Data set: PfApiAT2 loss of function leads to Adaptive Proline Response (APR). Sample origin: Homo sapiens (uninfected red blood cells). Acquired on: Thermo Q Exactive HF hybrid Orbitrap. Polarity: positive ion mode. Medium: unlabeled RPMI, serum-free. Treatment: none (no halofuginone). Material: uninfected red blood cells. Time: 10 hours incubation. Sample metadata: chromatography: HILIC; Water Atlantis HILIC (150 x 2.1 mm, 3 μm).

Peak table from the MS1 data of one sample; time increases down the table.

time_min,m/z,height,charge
14.28,758.450,5.5e5,-
14.28,658.653,3.3e5,-
14.28,797.575,2.3e5,-
14.28,794.737,2.2e5,-
14.28,723.759,2.0e5,-
14.29,758.347,5.4e5,-
14.29,757.700,2.7e5,2
14.29,799.364,2.4e5,-
14.30,796.368,3.7e5,-
14.30,756.447,2.6e5,-
14.30,759.598,2.1e5,-
14.30,759.498,2.0e5,-
14.30,757.797,2.6e5,-
14.30,794.000,2.2e5,-
14.31,798.314,3.4e5,-
14.31,758.048,2.1e5,-
14.31,799.577,2.1e5,-
14.31,756.999,4.4e5,-
14.31,722.238,3.4e5,-
14.31,758.148,2.9e5,-
14.31,722.191,2.1e5,-
14.31,720.524,2.0e5,-
14.32,797.368,8.0e5,-
14.32,723.237,4.4e5,-
14.32,759.549,2.3e5,-
14.33,797.315,5.6e5,-
14.33,688.637,3.8e5,-
14.33,758.198,3.4e5,-
14.34,722.333,3.3e5,-
14.34,797.839,2.4e5,-
14.35,721.238,6.2e5,-
14.35,798.366,4.0e5,-
14.35,721.190,5.8e5,-
14.35,688.456,2.6e5,-
14.37,754.448,2.0e5,-
14.38,721.096,4.1e5,-
14.38,688.637,3.5e5,-
14.38,796.841,3.5e5,-
14.38,757.649,2.8e5,-
14.38,757.850,2.0e5,-
14.38,799.154,1.9e5,-
14.39,758.200,3.0e5,-
14.39,203.219,2.0e5,-
14.39,757.399,6.9e5,-
14.39,797.419,2.9e5,-
14.39,186.213,3.5e5,-
14.40,796.261,2.0e5,-
14.40,798.104,3.3e5,-
14.40,797.998,2.9e5,-
14.41,757.598,2.3e5,-
14.42,721.333,4.0e5,-
14.43,186.214,4.0e5,-
14.43,720.573,1.9e5,-
14.43,720.999,2.1e5,-
14.43,798.314,3.6e5,-
14.43,757.001,2.2e5,-
14.44,799.207,2.3e5,-
14.45,758.400,2.3e5,-
14.45,799.261,2.0e5,-
14.45,721.479,3.6e5,-
14.46,141.958,9.6e5,-
14.46,721.333,4.2e5,-
14.49,186.233,2.0e5,-
14.49,688.501,2.0e5,-
14.49,186.213,4.6e5,-
14.49,250.177,2.5e5,-
14.49,688.454,2.1e5,-
14.50,141.958,1.0e6,-
14.50,757.997,2.4e5,-
14.50,186.214,3.9e5,-
14.50,757.099,2.6e5,2
14.51,757.549,2.0e5,-
14.52,757.499,4.3e5,-
14.53,797.209,4.7e5,-
14.53,186.214,3.6e5,-
14.53,758.499,2.0e5,-
14.54,722.237,2.2e5,-
14.55,796.895,2.1e5,-
14.55,798.313,1.9e5,-
14.56,798.209,2.3e5,-
14.57,797.209,4.0e5,-
14.57,721.239,3.8e5,-
14.58,722.286,2.7e5,-
14.59,688.501,2.6e5,-
14.59,757.250,3.3e5,-
14.59,721.380,3.3e5,-
14.59,797.893,2.2e5,-
14.60,186.213,4.5e5,-
14.60,757.499,3.1e5,-
14.60,794.519,2.2e5,-
14.61,757.400,4.2e5,-
14.61,797.474,2.2e5,-
14.61,721.144,3.4e5,-
14.62,757.199,3.8e5,-
14.62,721.048,2.0e5,-
14.63,131.162,5.3e5,-
14.63,757.550,2.6e5,-
14.64,757.350,3.3e5,-
14.64,799.263,2.3e5,-
14.64,798.210,2.2e5,-
14.65,216.096,2.3e5,-
14.65,797.840,2.1e5,-
14.65,798.367,1.9e5,-
14.66,118.065,6.6e5,-
14.66,186.213,4.1e5,-
14.66,688.637,3.6e5,-
14.67,758.447,2.1e5,-
14.67,797.054,2.5e5,-
14.68,125.986,9.6e5,-
14.68,186.214,4.7e5,-
14.69,187.218,2.8e5,-
14.69,186.214,5.3e5,-
14.70,215.089,2.8e5,-
14.71,758.200,2.1e5,-
14.72,757.150,2.6e5,1
14.72,721.380,2.0e5,-
14.72,187.218,2.4e5,-
14.73,797.209,2.6e5,-
14.73,757.351,3.0e5,-
14.74,104.107,4.0e5,-
14.74,118.086,9.8e5,-
14.74,757.197,4.4e5,1
14.75,187.218,2.3e5,-
14.76,757.453,2.1e5,-
14.77,721.238,3.2e5,-
14.78,125.986,9.6e5,-
14.78,187.218,2.8e5,-
14.78,141.958,1.2e6,-
14.78,797.052,2.9e5,-
14.78,772.503,2.1e5,-
14.79,796.789,2.1e5,-
14.80,757.251,2.6e5,-
14.80,757.348,2.6e5,-
14.81,796.947,2.2e5,-
14.81,186.213,5.1e5,-
14.82,797.103,2.8e5,1
14.82,797.000,2.5e5,-
14.83,721.237,2.0e5,-
14.84,216.096,2.5e5,-
14.84,757.199,2.4e5,1
14.84,187.218,2.6e5,-
14.85,118.086,1.1e6,-
14.86,141.958,1.2e6,-
14.86,721.191,2.3e5,-
14.86,104.107,1.9e5,-
14.87,757.349,2.5e5,-
14.89,721.285,2.4e5,-
14.90,187.218,2.5e5,-
14.91,757.298,2.6e5,-
14.92,187.218,2.5e5,-
14.93,797.106,2.9e5,-
14.93,757.100,2.8e5,-
14.94,797.473,2.0e5,-
14.94,797.157,2.1e5,-
14.95,118.086,1.1e6,-
14.95,141.958,1.1e6,-
14.95,757.451,2.3e5,-
14.95,757.200,2.1e5,1
14.96,186.213,5.5e5,-
14.97,141.958,1.1e6,-
14.98,721.239,2.2e5,-
14.98,797.000,2.7e5,-
14.99,757.351,3.0e5,-
14.99,757.399,2.9e5,-
14.99,796.946,2.8e5,-
14.99,124.087,3.4e5,-
14.99,757.151,2.2e5,1
15.01,187.218,2.7e5,-
15.01,125.986,1.0e6,-
15.01,186.214,6.1e5,-
15.01,129.139,3.7e5,-
15.02,757.399,2.6e5,-
15.03,797.212,2.9e5,-
15.04,163.133,1.7e6,-
15.04,141.958,1.2e6,-
15.06,186.213,5.4e5,-
15.06,158.154,4.5e5,-
15.06,757.247,2.5e5,-
15.07,124.087,2.7e5,-
15.08,215.089,2.8e5,-
15.08,757.150,2.7e5,-
15.08,797.052,2.6e5,-
15.08,721.144,2.0e5,-
15.08,721.427,1.9e5,-
15.10,125.986,9.3e5,-
15.10,797.104,2.4e5,-
15.11,118.086,1.1e6,-
15.11,757.351,2.1e5,-
15.12,141.958,1.3e6,-
15.13,186.213,5.5e5,-
15.13,214.079,3.9e5,-
15.13,83.060,3.3e5,-
15.13,721.238,1.9e5,-
15.14,187.218,2.9e5,-
15.14,141.958,1.2e6,1
15.15,125.986,7.9e5,-
15.15,215.089,2.8e5,-
15.16,757.448,1.9e5,-
15.16,141.958,1.1e6,1
15.18,797.053,2.7e5,-
